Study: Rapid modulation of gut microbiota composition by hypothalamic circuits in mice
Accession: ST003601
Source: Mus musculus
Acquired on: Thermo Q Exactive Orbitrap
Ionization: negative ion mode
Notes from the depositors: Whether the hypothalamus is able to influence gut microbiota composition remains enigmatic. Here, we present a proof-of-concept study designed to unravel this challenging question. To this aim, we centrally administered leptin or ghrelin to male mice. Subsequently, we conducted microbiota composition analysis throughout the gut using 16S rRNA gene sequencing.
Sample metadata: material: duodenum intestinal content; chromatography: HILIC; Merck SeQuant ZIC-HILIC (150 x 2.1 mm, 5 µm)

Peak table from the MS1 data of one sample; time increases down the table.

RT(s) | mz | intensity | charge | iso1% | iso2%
228 | 147.031 | 6.7e5 | - | - | -
228 | 212.042 | 4.5e5 | - | - | -
228 | 280.079 | 2.3e5 | - | - | -
228 | 335.135 | 1.9e5 | - | - | -
228 | 444.210 | 1.4e5 | - | - | -
228 | 187.862 | 6.8e4 | - | - | -
228 | 140.037 | 6.3e4 | - | - | -
228 | 205.036 | 5.2e4 | - | - | -
228 | 136.053 | 3.1e4 | - | - | -
228 | 666.165 | 2.5e4 | - | - | -
228 | 173.048 | 2.5e4 | - | - | -
231 | 367.093 | 6.5e5 | - | - | -
231 | 304.097 | 5.3e5 | 1 | 13 | -
231 | 142.052 | 5.0e5 | - | - | -
231 | 245.984 | 2.2e5 | - | - | -
231 | 398.131 | 1.8e5 | - | - | -
231 | 268.031 | 1.6e5 | - | - | -
231 | 186.042 | 1.5e5 | - | - | -
231 | 249.037 | 1.4e5 | - | - | -
231 | 236.005 | 1.3e5 | - | - | -
231 | 193.036 | 1.2e5 | - | - | -
231 | 210.027 | 9.8e4 | - | - | -
231 | 107.995 | 8.5e4 | - | - | -
231 | 803.397 | 8.2e4 | - | - | -
231 | 63.993 | 7.7e4 | - | - | -
231 | 400.184 | 7.2e4 | - | - | -
231 | 150.993 | 6.0e4 | - | - | -
231 | 62.985 | 6.0e4 | - | - | -
231 | 167.003 | 5.5e4 | - | - | -
231 | 159.888 | 5.5e4 | - | - | -
231 | 498.583 | 4.9e4 | - | - | -
231 | 189.859 | 3.9e4 | - | - | -
231 | 492.227 | 3.8e4 | - | - | -
231 | 137.001 | 3.4e4 | - | - | -
231 | 160.063 | 3.3e4 | - | - | -
231 | 137.026 | 2.9e4 | - | - | -
231 | 161.011 | 2.9e4 | - | - | -
234 | 348.124 | 6.2e4 | - | - | -
234 | 286.042 | 6.1e4 | - | - | -
234 | 90.994 | 4.9e4 | - | - | -
234 | 91.016 | 3.6e4 | - | - | -
234 | 135.021 | 3.6e4 | - | - | -
234 | 178.027 | 2.2e4 | - | - | -
238 | 647.345 | 2.5e5 | 1 | 41 | -
238 | 333.029 | 2.2e5 | - | - | -
238 | 477.105 | 1.4e5 | - | - | -
238 | 181.996 | 9.8e4 | - | - | -
238 | 183.001 | 9.3e4 | - | - | -
238 | 148.035 | 5.5e4 | - | - | -
238 | 153.032 | 3.4e4 | - | - | -
238 | 834.435 | 2.6e4 | - | - | -
238 | 133.997 | 2.5e4 | - | - | -
241 | 349.151 | 2.5e5 | - | - | -
241 | 90.982 | 1.4e5 | - | - | -
241 | 543.279 | 1.1e5 | - | - | -
241 | 393.065 | 8.0e4 | - | - | -
241 | 176.003 | 6.0e4 | - | - | -
241 | 182.923 | 5.8e4 | - | - | -
241 | 182.971 | 3.2e4 | - | - | -
241 | 187.099 | 3.0e4 | - | - | -
241 | 85.005 | 3.0e4 | - | - | -
244 | 499.309 | 4.5e5 | - | - | -
244 | 249.055 | 9.9e4 | - | - | -
244 | 90.990 | 2.7e4 | - | - | -
244 | 158.992 | 2.7e4 | - | - | -
247 | 498.339 | 2.6e5 | - | - | -
247 | 176.057 | 1.2e5 | - | - | -
247 | 532.302 | 4.9e4 | - | - | -
247 | 115.922 | 3.6e4 | - | - | -
251 | 124.576 | 3.4e5 | - | - | -
251 | 124.826 | 8.8e4 | - | - | -
251 | 373.174 | 7.9e4 | - | - | -
251 | 498.586 | 7.7e4 | - | - | -
251 | 306.102 | 3.8e4 | - | - | -
251 | 70.949 | 2.9e4 | - | - | -
251 | 81.339 | 2.4e4 | - | - | -
254 | 498.321 | 6.1e5 | 1 | 45 | -
254 | 258.992 | 6.0e5 | 1 | 11 | -
254 | 239.078 | 2.1e5 | - | - | -
254 | 479.149 | 1.8e5 | 1 | 27 | -
254 | 494.313 | 1.7e5 | 1 | 38 | -
254 | 498.350 | 1.3e5 | - | - | -
254 | 209.068 | 9.0e4 | - | - | -
254 | 80.966 | 8.0e4 | - | - | -
254 | 277.508 | 5.5e4 | - | - | -
254 | 152.000 | 4.1e4 | - | - | -
254 | 91.023 | 2.4e4 | - | - | -
257 | 194.998 | 2.2e5 | - | - | -
257 | 259.094 | 1.7e5 | - | - | -
257 | 201.024 | 1.1e5 | - | - | -
257 | 498.361 | 9.2e4 | - | - | -
257 | 758.395 | 9.2e4 | - | - | -
257 | 179.036 | 5.7e4 | - | - | -
257 | 497.999 | 5.7e4 | - | - | -
257 | 313.087 | 4.1e4 | - | - | -
257 | 480.275 | 4.0e4 | - | - | -
257 | 482.258 | 3.6e4 | - | - | -
257 | 90.987 | 3.1e4 | - | - | -
260 | 312.095 | 7.0e5 | 1 | 8 | -
260 | 217.084 | 5.2e5 | - | - | -
260 | 484.274 | 3.5e5 | - | - | -
260 | 716.383 | 2.4e5 | - | - | -
260 | 91.991 | 1.4e5 | - | - | -
260 | 329.103 | 1.1e5 | - | - | -
260 | 280.079 | 1.1e5 | - | - | -
260 | 253.060 | 1.0e5 | - | - | -
260 | 218.998 | 6.7e4 | - | - | -
260 | 780.405 | 3.1e4 | - | - | -
264 | 394.155 | 1.0e5 | - | - | -
264 | 329.031 | 5.7e4 | - | - | -
264 | 730.360 | 4.9e4 | - | - | -
264 | 151.008 | 2.6e4 | - | - | -
267 | 137.037 | 3.1e5 | - | - | -
267 | 226.003 | 8.5e4 | - | - | -
267 | 303.018 | 7.4e4 | - | - | -
267 | 218.068 | 4.7e4 | - | - | -
267 | 79.955 | 3.5e4 | - | - | -
267 | 350.128 | 3.3e4 | - | - | -
270 | 128.071 | 1.7e5 | - | - | -
270 | 183.005 | 8.0e4 | - | - | -
270 | 128.321 | 4.3e4 | - | - | -
270 | 453.286 | 2.5e4 | - | - | -
273 | 163.008 | 2.2e5 | - | - | -
273 | 485.277 | 1.5e5 | - | - | -
273 | 527.268 | 1.2e5 | - | - | -
277 | 556.333 | 7.4e5 | 1 | 31 | -
277 | 528.264 | 4.6e5 | 1 | 27 | -
277 | 181.038 | 3.0e5 | - | - | -
277 | 136.030 | 1.8e5 | - | - | -
277 | 331.104 | 1.7e5 | - | - | -
277 | 531.299 | 1.5e5 | - | - | -
277 | 91.991 | 1.4e5 | - | - | -
277 | 156.965 | 1.1e5 | - | - | -
277 | 545.278 | 1.0e5 | - | - | -
277 | 511.256 | 9.5e4 | - | - | -
280 | 174.042 | 6.7e5 | 1 | 4 | -
280 | 175.026 | 3.9e5 | - | - | -
280 | 71.014 | 1.8e5 | - | - | -
280 | 288.120 | 1.3e5 | - | - | -
280 | 251.060 | 1.2e5 | - | - | -
280 | 771.522 | 1.2e5 | - | - | -
280 | 392.139 | 1.0e5 | - | - | -
280 | 156.032 | 8.1e4 | - | - | -
280 | 112.053 | 7.6e4 | - | - | -
280 | 769.507 | 7.5e4 | 1 | 51 | -
280 | 439.162 | 7.2e4 | - | - | -
280 | 226.036 | 6.1e4 | - | - | -
280 | 142.925 | 3.3e4 | - | - | -
280 | 181.019 | 3.3e4 | - | - | -
283 | 212.042 | 7.5e5 | - | - | -
283 | 745.505 | 7.1e5 | 1 | 38 | -
283 | 146.029 | 6.8e5 | - | - | -
283 | 131.036 | 4.3e5 | - | - | -
283 | 180.982 | 4.1e5 | - | - | -
283 | 773.538 | 3.8e5 | 1 | 54 | -
283 | 347.135 | 3.1e5 | - | - | -
283 | 239.078 | 2.6e5 | - | - | -
283 | 113.026 | 2.4e5 | - | - | -
283 | 228.983 | 2.3e5 | - | - | -
283 | 775.552 | 2.3e5 | 1 | 40 | -
283 | 182.047 | 1.5e5 | - | - | -
283 | 180.054 | 1.2e5 | - | - | -
283 | 144.993 | 1.1e5 | - | - | -
283 | 278.986 | 1.0e5 | - | - | -
283 | 276.989 | 9.6e4 | - | - | -
283 | 100.935 | 8.1e4 | - | - | -
283 | 316.998 | 8.1e4 | - | - | -
283 | 138.032 | 7.8e4 | - | - | -
283 | 85.030 | 7.5e4 | - | - | -
283 | 101.026 | 7.3e4 | - | - | -
283 | 126.021 | 6.7e4 | - | - | -
283 | 82.947 | 6.2e4 | - | - | -
283 | 159.068 | 5.9e4 | - | - | -
283 | 205.036 | 5.7e4 | - | - | -
283 | 191.995 | 5.7e4 | - | - | -
283 | 186.078 | 4.9e4 | - | - | -
283 | 528.300 | 4.8e4 | - | - | -
283 | 265.148 | 4.5e4 | - | - | -
283 | 134.037 | 4.5e4 | - | - | -
283 | 136.976 | 4.2e4 | - | - | -
283 | 237.062 | 4.2e4 | - | - | -
283 | 125.001 | 4.1e4 | - | - | -
283 | 164.995 | 2.8e4 | - | - | -
287 | 128.934 | 8.1e5 | - | - | -
287 | 291.084 | 4.4e5 | 1 | 12 | -
287 | 103.005 | 4.3e5 | - | - | -
287 | 66.010 | 3.6e5 | - | - | -
287 | 163.062 | 3.2e5 | - | - | -
287 | 245.078 | 1.5e5 | - | - | -
287 | 197.044 | 1.4e5 | - | - | -
287 | 241.013 | 1.4e5 | - | - | -
287 | 265.083 | 1.3e5 | - | - | -
287 | 133.052 | 1.2e5 | - | - | -
287 | 170.025 | 1.1e5 | - | - | -
287 | 132.032 | 1.1e5 | - | - | -
287 | 499.274 | 1.1e5 | - | - | -
287 | 296.982 | 9.9e4 | - | - | -
287 | 166.016 | 9.2e4 | - | - | -
287 | 124.017 | 9.1e4 | - | - | -
287 | 396.091 | 8.6e4 | - | - | -
287 | 135.046 | 8.5e4 | - | - | -
287 | 84.010 | 8.2e4 | - | - | -
287 | 138.021 | 7.2e4 | - | - | -
287 | 118.905 | 7.0e4 | - | - | -
287 | 182.924 | 6.5e4 | - | - | -
287 | 126.032 | 6.2e4 | - | - | -
287 | 329.082 | 6.2e4 | - | - | -
287 | 157.873 | 5.7e4 | - | - | -
287 | 131.073 | 5.3e4 | - | - | -
287 | 199.039 | 5.2e4 | - | - | -
287 | 84.944 | 5.0e4 | - | - | -
287 | 137.026 | 4.9e4 | - | - | -
287 | 114.021 | 4.8e4 | - | - | -
287 | 243.010 | 4.7e4 | - | - | -
287 | 721.504 | 4.7e4 | - | - | -
287 | 136.016 | 4.7e4 | - | - | -
287 | 403.199 | 4.5e4 | - | - | -
287 | 296.082 | 4.3e4 | - | - | -
287 | 154.027 | 4.0e4 | - | - | -
287 | 115.922 | 3.9e4 | - | - | -
287 | 290.082 | 3.8e4 | - | - | -
287 | 158.011 | 3.7e4 | - | - | -
287 | 166.052 | 3.6e4 | - | - | -
287 | 138.057 | 3.6e4 | - | - | -
287 | 547.294 | 3.5e4 | - | - | -
287 | 143.036 | 3.5e4 | - | - | -
287 | 228.903 | 3.4e4 | - | - | -
287 | 666.164 | 3.2e4 | - | - | -
287 | 91.019 | 3.2e4 | - | - | -
290 | 250.068 | 2.8e5 | - | - | -
290 | 83.026 | 2.3e5 | - | - | -
290 | 96.010 | 1.7e5 | - | - | -
290 | 281.054 | 1.7e5 | - | - | -
290 | 337.039 | 1.6e5 | - | - | -
290 | 243.993 | 1.0e5 | - | - | -
290 | 178.978 | 1.0e5 | - | - | -
290 | 236.061 | 9.2e4 | - | - | -
290 | 308.081 | 8.8e4 | - | - | -
290 | 223.050 | 7.9e4 | - | - | -
290 | 100.005 | 6.5e4 | - | - | -
290 | 155.000 | 6.2e4 | - | - | -
290 | 674.322 | 6.1e4 | - | - | -
290 | 156.006 | 4.9e4 | - | - | -
290 | 145.063 | 4.6e4 | - | - | -
290 | 191.057 | 4.3e4 | - | - | -
290 | 88.005 | 4.2e4 | - | - | -
290 | 417.200 | 3.9e4 | - | - | -
290 | 198.042 | 3.9e4 | - | - | -
290 | 205.072 | 3.9e4 | - | - | -
290 | 130.024 | 2.6e4 | - | - | -
293 | 189.042 | 4.2e5 | - | - | -
293 | 169.052 | 3.7e5 | 1 | 10 | -
293 | 66.010 | 3.6e5 | - | - | -
293 | 119.036 | 3.5e5 | 1 | 7 | 13
293 | 332.147 | 3.1e5 | - | - | -
293 | 136.865 | 2.5e5 | - | - | -
293 | 133.016 | 2.4e5 | - | - | -
293 | 157.029 | 2.3e5 | - | - | -
293 | 167.057 | 1.7e5 | - | - | -
293 | 143.000 | 1.6e5 | - | - | -
293 | 211.029 | 1.5e5 | - | - | -
293 | 111.010 | 1.5e5 | - | - | -
293 | 130.931 | 1.4e5 | - | - | -
293 | 368.124 | 1.4e5 | - | - | -
293 | 259.023 | 8.6e4 | - | - | -
293 | 218.086 | 8.1e4 | - | - | -
293 | 84.991 | 7.9e4 | - | - | -
293 | 96.961 | 7.9e4 | - | - | -
293 | 204.071 | 6.4e4 | - | - | -
293 | 318.963 | 6.0e4 | - | - | -
293 | 308.110 | 6.0e4 | - | - | -
293 | 370.121 | 5.3e4 | - | - | -
293 | 80.966 | 5.1e4 | - | - | -
293 | 247.040 | 5.1e4 | - | - | -
293 | 85.005 | 4.9e4 | - | - | -
293 | 138.862 | 4.9e4 | - | - | -
293 | 160.063 | 4.8e4 | - | - | -
293 | 311.169 | 4.7e4 | - | - | -
293 | 164.048 | 4.6e4 | - | - | -
293 | 69.010 | 4.6e4 | - | - | -
293 | 286.042 | 4.5e4 | - | - | -
293 | 165.020 | 4.1e4 | - | - | -
293 | 63.993 | 3.7e4 | - | - | -
293 | 128.019 | 3.6e4 | - | - | -
293 | 188.011 | 3.4e4 | - | - | -
293 | 162.032 | 3.1e4 | - | - | -
293 | 163.910 | 3.0e4 | - | - | -
293 | 760.406 | 3.0e4 | - | - | -
293 | 112.017 | 2.6e4 | - | - | -
296 | 404.193 | 7.9e5 | 1 | 21 | -
296 | 80.975 | 6.3e5 | - | - | -
296 | 134.866 | 5.6e5 | - | - | -
296 | 182.982 | 3.5e5 | - | - | -
296 | 82.972 | 3.1e5 | - | - | -
296 | 207.052 | 2.7e5 | - | - | -
296 | 87.009 | 2.6e5 | - | - | -
296 | 237.026 | 2.6e5 | - | - | -
296 | 231.932 | 2.4e5 | - | - | -
296 | 245.115 | 2.2e5 | - | - | -
296 | 99.010 | 2.0e5 | - | - | -
296 | 440.170 | 1.9e5 | - | - | -
296 | 375.132 | 1.6e5 | - | - | -
296 | 467.189 | 1.5e5 | - | - | -
296 | 122.977 | 1.1e5 | - | - | -
296 | 161.047 | 1.1e5 | - | - | -
296 | 411.109 | 1.1e5 | - | - | -
296 | 155.876 | 1.0e5 | - | - | -
296 | 255.089 | 1.0e5 | - | - | -
296 | 208.986 | 1.0e5 | - | - | -
296 | 305.013 | 9.0e4 | - | - | -
296 | 359.158 | 8.5e4 | - | - | -
296 | 116.909 | 7.5e4 | - | - | -
296 | 162.840 | 7.4e4 | - | - | -
296 | 210.042 | 7.3e4 | - | - | -
296 | 211.083 | 6.9e4 | - | - | -
296 | 186.042 | 6.7e4 | - | - | -
296 | 160.843 | 6.3e4 | - | - | -
296 | 268.031 | 6.0e4 | - | - | -
296 | 213.000 | 5.9e4 | - | - | -
296 | 211.002 | 5.4e4 | - | - | -
296 | 72.993 | 5.4e4 | - | - | -
296 | 320.960 | 4.8e4 | - | - | -
296 | 525.269 | 4.6e4 | - | - | -
296 | 195.034 | 3.7e4 | - | - | -
296 | 189.005 | 3.7e4 | - | - | -
296 | 244.986 | 3.7e4 | - | - | -
296 | 120.903 | 3.2e4 | - | - | -
300 | 421.137 | 6.7e5 | 1 | 17 | -
300 | 105.021 | 6.5e5 | - | - | -
300 | 182.998 | 3.4e5 | - | - | -
300 | 738.510 | 3.4e5 | 1 | 46 | -
300 | 740.524 | 1.4e5 | 1 | 42 | -
300 | 191.021 | 8.9e4 | - | - | -
300 | 236.006 | 8.6e4 | - | - | -
300 | 159.031 | 7.0e4 | - | - | -
300 | 112.991 | 6.4e4 | - | - | -
300 | 165.032 | 6.1e4 | - | - | -
300 | 140.012 | 5.7e4 | - | - | -
300 | 158.992 | 4.8e4 | - | - | -
300 | 122.026 | 4.8e4 | - | - | -
300 | 422.154 | 4.7e4 | - | - | -
300 | 109.042 | 4.5e4 | - | - | -
300 | 139.016 | 4.0e4 | - | - | -
300 | 148.025 | 3.5e4 | - | - | -
300 | 91.023 | 2.6e4 | - | - | -
303 | 291.099 | 4.2e5 | 1 | 14 | -
303 | 371.006 | 1.7e5 | - | - | -
303 | 742.360 | 1.5e5 | - | - | -
303 | 539.182 | 1.5e5 | - | - | -
303 | 337.151 | 1.0e5 | - | - | -
303 | 140.037 | 8.1e4 | - | - | -
303 | 330.131 | 7.8e4 | - | - | -
303 | 244.059 | 6.0e4 | - | - | -
303 | 122.001 | 5.6e4 | - | - | -
303 | 110.977 | 4.3e4 | - | - | -
303 | 138.972 | 3.9e4 | - | - | -
303 | 115.041 | 3.1e4 | - | - | -
306 | 756.343 | 4.0e5 | 1 | 40 | -
306 | 333.094 | 2.8e5 | - | - | -
306 | 357.056 | 2.4e5 | - | - | -
306 | 349.090 | 1.4e5 | - | - | -
306 | 200.057 | 8.4e4 | - | - | -
306 | 265.019 | 8.1e4 | - | - | -
306 | 362.103 | 7.5e4 | - | - | -
306 | 110.026 | 7.2e4 | - | - | -
306 | 463.284 | 5.9e4 | - | - | -
306 | 137.001 | 4.7e4 | - | - | -
306 | 72.269 | 3.7e4 | - | - | -
306 | 90.986 | 2.9e4 | - | - | -
310 | 214.023 | 9.2e5 | - | - | -
310 | 182.983 | 3.7e5 | - | - | -
310 | 664.304 | 3.1e5 | - | - | -
310 | 228.985 | 2.1e5 | - | - | -
310 | 187.004 | 2.1e5 | - | - | -
310 | 530.279 | 1.9e5 | 1 | 31 | -
310 | 197.032 | 1.7e5 | - | - | -
310 | 158.047 | 1.5e5 | - | - | -
310 | 257.053 | 1.3e5 | - | - | -
310 | 108.021 | 9.7e4 | - | - | -
310 | 650.325 | 9.5e4 | - | - | -
310 | 615.341 | 9.1e4 | - | - | -
310 | 461.268 | 8.0e4 | - | - | -
310 | 278.970 | 7.5e4 | - | - | -
310 | 437.268 | 5.9e4 | - | - | -
310 | 92.976 | 5.6e4 | - | - | -
310 | 161.012 | 5.4e4 | - | - | -
310 | 647.346 | 5.2e4 | - | - | -
310 | 736.494 | 4.4e4 | - | - | -
310 | 194.990 | 4.1e4 | - | - | -
310 | 206.050 | 4.0e4 | - | - | -
310 | 229.088 | 3.9e4 | - | - | -
310 | 140.988 | 3.7e4 | - | - | -
310 | 133.997 | 3.3e4 | - | - | -
310 | 187.099 | 3.3e4 | - | - | -
310 | 742.539 | 3.2e4 | - | - | -
310 | 173.048 | 2.7e4 | - | - | -
313 | 714.511 | 1.8e5 | 1 | 40 | 27
313 | 269.067 | 1.5e5 | - | - | -
313 | 183.001 | 1.1e5 | - | - | -
313 | 514.234 | 7.2e4 | - | - | -
